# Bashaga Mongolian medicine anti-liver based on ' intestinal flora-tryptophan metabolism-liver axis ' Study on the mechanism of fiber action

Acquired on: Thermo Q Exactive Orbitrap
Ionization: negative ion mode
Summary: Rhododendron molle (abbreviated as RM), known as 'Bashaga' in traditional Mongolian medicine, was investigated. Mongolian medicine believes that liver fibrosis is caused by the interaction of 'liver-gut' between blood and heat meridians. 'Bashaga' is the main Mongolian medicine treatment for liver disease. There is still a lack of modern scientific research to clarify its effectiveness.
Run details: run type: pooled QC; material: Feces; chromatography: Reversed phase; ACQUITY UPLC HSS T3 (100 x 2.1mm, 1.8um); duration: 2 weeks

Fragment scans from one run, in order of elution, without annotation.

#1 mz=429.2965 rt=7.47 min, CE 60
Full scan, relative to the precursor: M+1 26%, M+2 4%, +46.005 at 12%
{58.0359, 16}|{69.0449, 17}|{74.0230, 17}|{87.0548, 100}|{99.0548, 63}|{282.7320, 21}|{300.9953, 16}

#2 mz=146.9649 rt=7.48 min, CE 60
{58.9575, 5}|{61.9869, 100}|{87.9238, 7}

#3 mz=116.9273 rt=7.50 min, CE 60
{99.9244, 100}|{100.9245, 11}|{116.9272, 14}

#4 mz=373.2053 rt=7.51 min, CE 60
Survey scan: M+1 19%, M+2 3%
{79.9559, 100}

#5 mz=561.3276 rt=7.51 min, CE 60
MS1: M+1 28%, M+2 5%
{90.9975, 77}|{168.1928, 85}|{242.1852, 96}|{264.7309, 96}|{521.0476, 100}

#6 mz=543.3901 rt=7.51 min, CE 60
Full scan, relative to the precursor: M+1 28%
{50.9732, 70}|{53.9092, 68}|{57.0404, 69}|{149.1673, 79}|{224.2512, 83}|{270.1619, 91}|{312.1834, 100}

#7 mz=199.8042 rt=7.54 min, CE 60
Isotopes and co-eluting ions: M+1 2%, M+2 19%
{61.9870, 10}|{70.1024, 5}|{99.9244, 21}|{117.8832, 5}|{162.8380, 100}|{164.8352, 89}|{193.2284, 6}

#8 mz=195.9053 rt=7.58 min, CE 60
{61.9869, 21}|{103.9188, 100}|{160.8411, 94}

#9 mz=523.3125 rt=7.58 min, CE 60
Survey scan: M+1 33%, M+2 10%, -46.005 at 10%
{59.0077, 24}|{78.9576, 100}|{96.9587, 41}|{115.0949, 28}|{116.0383, 24}|{173.9028, 24}|{296.0799, 27}

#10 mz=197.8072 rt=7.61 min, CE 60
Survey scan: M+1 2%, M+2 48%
{61.9869, 16}|{160.8408, 27}|{162.8380, 100}

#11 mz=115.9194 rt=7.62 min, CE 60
{99.9244, 100}|{115.9194, 9}

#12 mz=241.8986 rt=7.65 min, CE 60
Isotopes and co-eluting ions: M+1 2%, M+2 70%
{61.9870, 20}|{103.9189, 100}

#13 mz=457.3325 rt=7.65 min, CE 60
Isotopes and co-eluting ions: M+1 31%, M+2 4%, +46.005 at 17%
{64.5035, 16}|{78.6674, 15}|{84.6692, 14}|{92.3440, 100}|{147.7130, 17}|{151.2816, 17}|{237.0073, 17}|{271.4632, 19}|{275.4525, 17}|{290.6562, 17}|{444.4446, 19}

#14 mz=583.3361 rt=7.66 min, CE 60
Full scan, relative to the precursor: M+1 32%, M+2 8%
{61.9869, 100}

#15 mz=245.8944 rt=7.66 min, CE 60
{61.9869, 100}

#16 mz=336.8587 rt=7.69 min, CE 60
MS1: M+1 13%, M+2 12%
{51.2341, 58}|{59.1049, 63}|{87.9238, 100}|{92.3414, 99}|{109.6376, 72}|{150.3948, 72}|{160.5912, 79}|{263.4705, 75}

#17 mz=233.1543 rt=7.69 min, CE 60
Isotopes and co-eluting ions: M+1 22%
{57.9776, 33}|{92.8649, 37}|{180.7822, 45}|{231.0898, 45}|{233.1561, 100}

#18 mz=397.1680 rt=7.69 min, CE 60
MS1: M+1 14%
{99.9245, 100}|{116.9269, 30}|{165.1986, 21}|{193.0847, 23}|{358.0180, 21}

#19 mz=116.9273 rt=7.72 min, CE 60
{99.9244, 100}|{100.9245, 12}|{116.9271, 13}

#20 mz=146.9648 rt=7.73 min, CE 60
{61.9869, 100}|{87.9239, 5}

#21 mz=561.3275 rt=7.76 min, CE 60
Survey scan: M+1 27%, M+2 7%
{72.9380, 78}|{249.2772, 90}|{349.6877, 94}|{357.3313, 83}|{405.2991, 98}|{521.0147, 100}

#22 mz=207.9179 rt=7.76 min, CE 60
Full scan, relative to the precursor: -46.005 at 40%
{61.9868, 100}|{65.6218, 10}|{73.2106, 10}|{80.6918, 13}|{96.3562, 13}|{97.6725, 12}|{112.9544, 12}|{139.6469, 13}|{150.7310, 11}|{151.2574, 12}|{153.5389, 12}|{161.2944, 12}|{193.2220, 13}

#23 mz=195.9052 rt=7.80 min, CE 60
{61.9868, 9}|{103.9188, 39}|{160.8410, 100}

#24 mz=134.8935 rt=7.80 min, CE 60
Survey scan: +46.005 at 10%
{99.9244, 100}|{100.9246, 4}|{134.8934, 61}

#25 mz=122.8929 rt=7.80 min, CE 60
{51.1202, 76}|{51.4189, 73}|{66.6357, 100}|{68.4355, 84}|{72.2248, 100}|{77.0850, 84}

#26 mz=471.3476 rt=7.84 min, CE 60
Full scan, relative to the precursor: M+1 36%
{50.5299, 70}|{55.2353, 75}|{83.3253, 81}|{92.3416, 99}|{105.7911, 81}|{113.1221, 89}|{118.7615, 90}|{148.1138, 87}|{155.4626, 100}|{160.7347, 89}|{199.8843, 89}|{249.5451, 97}|{296.5523, 86}

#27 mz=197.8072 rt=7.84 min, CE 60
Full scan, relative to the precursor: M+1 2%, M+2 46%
{61.9868, 17}|{160.8411, 42}|{162.8380, 100}

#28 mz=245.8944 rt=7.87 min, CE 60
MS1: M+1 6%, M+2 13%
{61.9869, 100}

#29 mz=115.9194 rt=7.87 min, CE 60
{99.9245, 100}|{115.9195, 9}

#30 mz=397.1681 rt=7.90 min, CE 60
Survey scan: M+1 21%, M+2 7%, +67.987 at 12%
{99.9244, 100}|{111.9688, 10}|{115.9195, 11}|{116.9271, 91}|{138.0813, 9}

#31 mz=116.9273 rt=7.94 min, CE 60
{99.9244, 100}|{100.9245, 12}|{116.9272, 14}

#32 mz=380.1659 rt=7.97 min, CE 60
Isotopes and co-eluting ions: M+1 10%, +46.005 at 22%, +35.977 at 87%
{76.6753, 24}|{77.4314, 24}|{99.9244, 100}|{101.4654, 27}|{111.2678, 25}|{143.9064, 24}|{218.0267, 25}

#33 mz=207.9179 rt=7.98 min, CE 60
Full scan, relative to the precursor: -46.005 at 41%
{61.9868, 100}|{65.4492, 11}|{76.4556, 10}|{78.6898, 11}|{92.3437, 21}|{115.2160, 12}|{127.8687, 15}|{158.9330, 11}|{164.5906, 11}|{182.5466, 11}

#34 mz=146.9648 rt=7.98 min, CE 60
{61.9869, 100}|{87.9238, 5}

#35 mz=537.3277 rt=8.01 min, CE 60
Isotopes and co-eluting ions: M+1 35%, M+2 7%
{78.9574, 100}|{79.9560, 88}|{95.9507, 45}|{96.9586, 58}|{126.9755, 40}|{295.3126, 44}

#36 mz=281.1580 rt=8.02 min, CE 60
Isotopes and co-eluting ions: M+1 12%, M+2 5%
{50.0151, 71}|{54.0917, 89}|{61.7635, 76}|{90.8769, 100}

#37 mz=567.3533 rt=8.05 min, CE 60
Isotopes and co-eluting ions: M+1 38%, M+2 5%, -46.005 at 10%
{55.0613, 49}|{101.9370, 56}|{125.8723, 100}|{142.0206, 73}|{157.8612, 71}|{428.4138, 64}

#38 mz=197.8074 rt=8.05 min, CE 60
{61.9869, 12}|{160.8408, 37}|{162.8380, 100}

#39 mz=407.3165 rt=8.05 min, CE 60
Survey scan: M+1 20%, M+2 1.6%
{97.6808, 68}|{103.1319, 91}|{140.0611, 78}|{280.4405, 100}

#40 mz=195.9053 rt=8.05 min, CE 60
{103.9189, 13}|{160.8411, 100}

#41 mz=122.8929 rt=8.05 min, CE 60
{50.1205, 81}|{53.5559, 76}|{60.4744, 76}|{68.6184, 85}|{77.3403, 92}|{92.3436, 100}

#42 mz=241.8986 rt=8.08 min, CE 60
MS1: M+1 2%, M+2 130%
{61.9869, 22}|{103.9188, 100}

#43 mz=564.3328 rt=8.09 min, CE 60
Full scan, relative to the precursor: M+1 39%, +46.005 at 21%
{72.0426, 12}|{85.8812, 13}|{116.0490, 100}|{117.9609, 15}|{148.0990, 14}|{160.2065, 14}|{232.9341, 16}|{353.8609, 16}|{420.4230, 14}|{501.2368, 15}

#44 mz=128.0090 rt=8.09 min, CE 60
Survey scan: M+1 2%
{54.5725, 90}|{62.8654, 82}|{69.1373, 81}|{71.2775, 100}

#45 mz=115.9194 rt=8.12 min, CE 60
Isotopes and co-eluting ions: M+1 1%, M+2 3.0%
{99.9244, 100}|{115.9194, 10}

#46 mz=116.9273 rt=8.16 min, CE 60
{99.9244, 100}|{100.9245, 11}|{116.9272, 14}

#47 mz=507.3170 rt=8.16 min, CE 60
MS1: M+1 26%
{59.0124, 81}|{65.9932, 74}|{96.9585, 100}|{249.8005, 75}

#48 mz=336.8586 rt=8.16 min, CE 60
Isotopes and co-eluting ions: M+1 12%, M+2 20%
{52.9188, 68}|{73.3862, 80}|{77.7626, 77}|{80.2280, 75}|{88.0954, 86}|{92.3403, 100}|{121.9632, 91}|{289.6341, 94}

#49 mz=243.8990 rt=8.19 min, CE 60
{61.9869, 100}

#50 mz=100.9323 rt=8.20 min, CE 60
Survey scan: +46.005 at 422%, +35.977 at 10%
{99.9244, 100}|{100.9245, 10}|{100.9320, 4}|{100.9595, 5}

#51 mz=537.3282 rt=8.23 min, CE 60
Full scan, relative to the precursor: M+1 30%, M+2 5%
{70.9664, 58}|{78.9576, 100}|{142.9935, 73}|{225.2094, 73}

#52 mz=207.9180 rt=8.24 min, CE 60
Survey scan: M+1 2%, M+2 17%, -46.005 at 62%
{50.9822, 11}|{52.7919, 14}|{52.8920, 13}|{56.3776, 13}|{60.4561, 17}|{61.9869, 100}|{78.7568, 13}|{84.4981, 14}|{120.6830, 15}|{127.8690, 16}

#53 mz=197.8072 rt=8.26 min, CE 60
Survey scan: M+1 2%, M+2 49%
{61.9870, 20}|{160.8409, 30}|{162.8381, 100}

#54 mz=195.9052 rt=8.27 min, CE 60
{103.9189, 21}|{160.8410, 100}

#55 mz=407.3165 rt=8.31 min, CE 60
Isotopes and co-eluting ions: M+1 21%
{51.3925, 81}|{51.6480, 72}|{56.5986, 97}|{57.5053, 79}|{58.1421, 77}|{61.4156, 91}|{63.9253, 98}|{89.5890, 86}|{117.0576, 95}|{125.8523, 99}|{186.4006, 100}

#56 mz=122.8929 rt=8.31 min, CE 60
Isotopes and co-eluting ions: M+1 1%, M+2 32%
{50.1572, 62}|{51.6910, 70}|{73.8029, 72}|{79.3603, 82}|{93.3993, 73}|{95.5665, 100}|{121.1132, 85}

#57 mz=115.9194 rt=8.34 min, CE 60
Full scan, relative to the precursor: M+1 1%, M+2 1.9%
{99.9244, 100}|{115.9194, 11}

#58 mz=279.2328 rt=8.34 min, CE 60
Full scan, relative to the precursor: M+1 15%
{63.9589, 80}|{197.7783, 75}|{213.1873, 74}|{248.2031, 86}|{279.2323, 100}

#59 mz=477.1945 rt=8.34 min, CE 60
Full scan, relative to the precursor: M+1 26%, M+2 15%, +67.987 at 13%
{78.9572, 30}|{99.9243, 88}|{116.9270, 100}|{303.3348, 20}

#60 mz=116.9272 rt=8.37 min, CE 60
{99.9244, 100}|{100.9245, 12}|{116.9271, 12}

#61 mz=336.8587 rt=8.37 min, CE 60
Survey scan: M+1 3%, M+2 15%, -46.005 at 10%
{51.0825, 22}|{51.7889, 25}|{54.4198, 20}|{54.7507, 21}|{62.6235, 23}|{92.3418, 100}|{95.9661, 25}|{127.6388, 29}|{188.5388, 32}

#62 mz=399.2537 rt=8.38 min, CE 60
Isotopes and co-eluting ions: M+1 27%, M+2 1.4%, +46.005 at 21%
{121.0642, 68}|{149.0596, 100}|{151.0270, 45}|{296.6782, 44}

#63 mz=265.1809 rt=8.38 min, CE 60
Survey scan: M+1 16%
{96.9583, 100}|{173.1100, 72}|{177.9453, 87}|{246.7438, 75}

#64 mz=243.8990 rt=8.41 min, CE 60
{61.9870, 100}

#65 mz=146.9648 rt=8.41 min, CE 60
{58.9574, 4}|{61.9869, 100}|{87.9240, 9}

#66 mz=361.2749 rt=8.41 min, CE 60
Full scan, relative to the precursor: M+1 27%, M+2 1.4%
{52.0189, 16}|{57.7855, 17}|{61.1368, 19}|{62.1149, 19}|{65.4519, 16}|{92.3404, 100}|{102.5303, 24}|{109.9481, 22}|{110.7601, 20}|{156.3963, 24}

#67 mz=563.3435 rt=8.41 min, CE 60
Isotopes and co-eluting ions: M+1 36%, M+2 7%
{75.9760, 81}|{127.1300, 90}|{425.3882, 100}|{477.2934, 97}

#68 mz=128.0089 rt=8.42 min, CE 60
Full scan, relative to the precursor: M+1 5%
{60.9410, 88}|{67.9974, 91}|{72.5276, 94}|{91.3055, 100}|{116.5981, 82}|{123.2612, 93}

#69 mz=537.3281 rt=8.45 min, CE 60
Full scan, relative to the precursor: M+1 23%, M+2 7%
{53.9944, 58}|{58.9895, 66}|{66.9030, 76}|{78.9573, 100}|{128.9635, 71}|{150.9260, 67}|{214.0523, 76}|{499.1526, 88}|{512.2602, 91}

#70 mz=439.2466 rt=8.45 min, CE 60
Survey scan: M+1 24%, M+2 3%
{78.9576, 100}

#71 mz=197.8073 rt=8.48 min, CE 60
{61.9867, 14}|{160.8408, 33}|{162.8380, 100}

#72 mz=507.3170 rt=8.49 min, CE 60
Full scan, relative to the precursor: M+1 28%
{78.9576, 100}|{113.8878, 23}|{191.9238, 25}|{282.3525, 24}

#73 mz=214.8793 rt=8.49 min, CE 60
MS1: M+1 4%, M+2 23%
{61.9868, 50}|{99.9242, 12}|{122.8929, 50}|{144.0082, 100}

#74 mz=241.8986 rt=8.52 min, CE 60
{61.9869, 27}|{63.9844, 10}|{103.9187, 100}|{134.8935, 14}
